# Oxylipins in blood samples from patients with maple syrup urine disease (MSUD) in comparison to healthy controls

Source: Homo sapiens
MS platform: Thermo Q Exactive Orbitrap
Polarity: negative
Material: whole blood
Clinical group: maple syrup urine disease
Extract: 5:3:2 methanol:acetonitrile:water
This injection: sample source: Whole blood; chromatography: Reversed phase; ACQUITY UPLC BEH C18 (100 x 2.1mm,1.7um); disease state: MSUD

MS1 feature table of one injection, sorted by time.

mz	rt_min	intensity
492.178	2.26	1.2e5
381.107	2.27	3.4e5
531.221	2.27	3.3e5
155.107	2.27	1.2e5
335.101	2.27	8.4e4
371.078	2.27	8.2e4
403.089	2.27	8.1e4
518.218	2.28	2.8e5
552.201	2.28	1.8e5
257.140	2.28	1.6e5
163.839	2.28	6.4e4
692.225	2.28	6.4e4
179.056	2.28	1.2e5
409.223	2.29	1.0e5
235.061	2.29	8.4e4
135.030	2.29	6.7e4
385.224	2.29	8.7e4
213.015	2.30	2.4e5
501.213	2.30	1.8e5
525.271	2.30	1.7e5
275.045	2.30	1.7e5
602.193	2.30	1.2e5
213.022	2.30	1.0e5
285.171	2.30	5.8e4
213.074	2.31	4.1e5
160.975	2.31	1.7e5
448.175	2.31	1.2e5
203.045	2.31	1.1e5
345.146	2.31	9.9e4
590.275	2.31	9.2e4
127.075	2.31	8.6e4
259.067	2.31	5.4e4
477.211	2.31	6.0e4
406.165	2.31	5.8e4
243.124	2.32	2.0e5
179.020	2.32	1.4e5
224.056	2.32	6.3e4
228.124	2.32	5.9e4
448.213	2.32	4.2e5
474.192	2.32	3.4e5
405.192	2.32	1.6e5
246.038	2.32	1.5e5
255.085	2.32	1.5e5
308.009	2.32	8.2e4
239.092	2.32	7.5e4
502.187	2.33	2.5e5
476.208	2.33	2.4e5
496.174	2.33	1.2e5
562.280	2.33	1.2e5
268.083	2.33	1.2e5
331.177	2.33	9.9e4
236.009	2.33	8.0e4
165.836	2.33	6.2e4
541.266	2.33	5.7e4
572.264	2.33	5.6e4
480.179	2.34	2.5e5
464.207	2.34	2.2e5
468.179	2.34	1.9e5
520.174	2.34	9.9e4
473.953	2.34	5.9e4
188.071	2.34	2.6e5
460.177	2.34	2.2e5
369.174	2.34	1.6e5
215.128	2.34	1.4e5
256.059	2.34	1.1e5
586.198	2.34	8.8e4
617.199	2.34	6.9e4
153.091	2.34	6.3e4
614.332	2.35	2.1e5
205.086	2.35	1.1e5
302.052	2.35	5.6e4
508.232	2.35	1.2e5
160.975	2.36	1.9e5
329.161	2.36	1.2e5
564.258	2.36	1.1e5
526.279	2.36	1.1e5
195.102	2.36	7.4e4
333.146	2.36	7.4e4
506.254	2.36	5.7e4
407.208	2.37	3.9e5
499.191	2.37	1.5e5
522.189	2.37	8.6e4
347.171	2.37	7.2e4
375.157	2.37	5.8e4
343.130	2.37	1.8e5
391.151	2.37	6.2e4
544.234	2.38	2.6e5
538.242	2.38	1.0e5
463.255	2.38	8.7e4
198.113	2.38	5.6e4
359.125	2.38	5.6e4
458.162	2.38	5.5e4
329.115	2.39	2.2e5
211.097	2.39	1.3e5
481.245	2.39	1.0e5
647.237	2.39	9.1e4
255.124	2.39	7.8e4
279.124	2.39	7.4e4
167.107	2.39	7.3e4
548.263	2.39	6.2e4
